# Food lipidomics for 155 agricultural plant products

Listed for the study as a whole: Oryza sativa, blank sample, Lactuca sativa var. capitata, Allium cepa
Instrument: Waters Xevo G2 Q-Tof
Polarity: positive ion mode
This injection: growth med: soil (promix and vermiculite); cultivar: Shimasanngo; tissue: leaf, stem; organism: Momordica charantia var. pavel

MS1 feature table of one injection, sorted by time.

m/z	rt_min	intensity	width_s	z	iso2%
958.790	7.97	7.0e2	7	-	-
156.141	7.97	5.2e2	9	-	-
1039.919	7.97	4.4e2	13	-	-
907.511	7.97	3.6e2	14	-	-
1001.845	8.00	8.0e2	6	1	-
796.724	8.00	4.2e2	17	-	-
832.738	8.01	1.3e3	7	-	-
147.929	8.01	9.2e2	11	-	-
970.808	8.01	8.7e2	5	-	-
984.820	8.01	5.4e2	7	-	-
955.806	8.01	3.7e2	6	-	-
917.695	8.03	1.6e3	9	1	-
756.570	8.03	8.6e2	9	-	-
833.730	8.03	7.1e2	6	1	-
954.818	8.03	4.3e2	7	-	-
1026.877	8.06	1.2e3	3	-	-
971.800	8.07	6.0e2	7	-	-
954.780	8.07	4.7e2	6	-	-
1171.349	8.07	3.8e2	6	-	-
1128.310	8.09	1.6e3	3	1	85
820.742	8.09	1.6e3	11	-	-
1027.858	8.09	6.7e2	6	-	-
392.278	8.09	4.7e2	9	-	-
1133.315	8.09	4.1e2	3	-	-
1008.841	8.09	3.6e2	14	-	-
754.735	8.10	7.9e2	5	-	-
665.625	8.10	6.6e2	6	-	-
689.486	8.10	6.2e2	10	-	-
926.841	8.10	4.5e2	7	-	-
695.468	8.10	4.1e2	12	-	-
338.346	8.10	3.8e2	6	-	-
301.217	8.10	3.8e2	10	-	-
704.630	8.11	1.4e3	14	1	-
149.024	8.11	8.1e2	24	-	-
754.701	8.11	6.1e2	9	-	-
1014.853	8.11	5.9e2	9	-	-
199.171	8.11	4.7e2	22	-	-
673.478	8.11	3.4e2	6	-	-
782.721	8.11	1.4e3	10	1	-
893.518	8.11	5.9e2	3	-	-
